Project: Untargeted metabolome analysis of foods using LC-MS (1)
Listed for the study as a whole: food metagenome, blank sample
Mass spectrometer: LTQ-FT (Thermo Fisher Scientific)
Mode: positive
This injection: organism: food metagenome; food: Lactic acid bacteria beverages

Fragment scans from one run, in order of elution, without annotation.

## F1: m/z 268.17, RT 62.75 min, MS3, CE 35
strong (>30%): 212.0162
weak (<5%): 252.1333

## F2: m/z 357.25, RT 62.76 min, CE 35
strong (>30%): 339.3682
medium (5-30%): 321.0327
weak (<5%): 263.1833

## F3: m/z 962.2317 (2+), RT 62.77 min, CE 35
strong (>30%): 1783.7180 1827.8972 1848.4480 1904.6472 1921.3699
medium (5-30%): 860.6277 1711.4749 1804.5421 1814.6898 1818.0250 1824.2771 1857.0238 1859.7108 1862.2643 1871.0704 1877.5790 1881.2117 1884.8616 1888.2152 1890.4867 1894.3744 1905.4073 1908.3309 1909.2845 1911.5149 1918.0538 1918.7233 1922.8967

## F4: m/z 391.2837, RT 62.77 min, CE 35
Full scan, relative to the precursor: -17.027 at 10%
strong (>30%): 148.9776 279.2149 280.0861 343.3206 357.0525 374.3323 375.1031
medium (5-30%): 122.8669 143.0953 143.8637 149.9585 166.8739 167.9710 168.8484 171.8026 215.0405 221.1680 239.1747 250.1917 270.3266 314.8936 329.3097 332.2310 334.2513 346.2341 356.0921 360.9957 364.2773

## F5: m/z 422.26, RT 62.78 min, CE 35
strong (>30%): 225.2285 259.0543 265.2218 293.1989 351.4160 369.2893 377.2225 386.7166 404.3567 405.1778
medium (5-30%): 146.1081 189.1206 209.2170 279.1383 283.3217 306.0952 315.2494 322.2666 324.7951 337.2880 339.2423 348.2618 366.3644 391.2515 391.9397

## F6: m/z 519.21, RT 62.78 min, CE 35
strong (>30%): 313.2004 431.3541 468.5316

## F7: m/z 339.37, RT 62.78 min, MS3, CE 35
strong (>30%): 321.3946
medium (5-30%): 189.1908 215.2024 295.0725 311.3197
weak (<5%): 161.3079

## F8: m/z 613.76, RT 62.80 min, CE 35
strong (>30%): 314.0639 493.3113 525.5029 535.4123 541.8824 556.3034 595.4283 596.5803
medium (5-30%): 260.2725 399.1669 434.1677 509.1876 533.8568

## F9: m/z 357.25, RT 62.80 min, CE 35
strong (>30%): 339.2082
medium (5-30%): 321.2292

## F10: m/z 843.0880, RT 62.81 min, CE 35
strong (>30%): 613.8735 650.1934 662.1946 682.9887 829.5812
medium (5-30%): 720.4497 747.3084

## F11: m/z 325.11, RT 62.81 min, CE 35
strong (>30%): 268.1726 269.2036
medium (5-30%): 258.7720 288.9124 307.1490
weak (<5%): 279.2831

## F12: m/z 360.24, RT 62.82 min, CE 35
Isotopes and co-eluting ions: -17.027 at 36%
strong (>30%): 324.3927 325.0931 342.2466 343.0285
medium (5-30%): 122.8920 127.1139 148.8442 152.0333 169.2025 196.9708 219.0114 225.1433 229.0826 231.0961 234.8570 237.2314 249.2827 259.9872 266.1675 270.2517 271.1363 288.3601 306.9478 311.2216 313.9918 319.0643 329.0117 341.2994
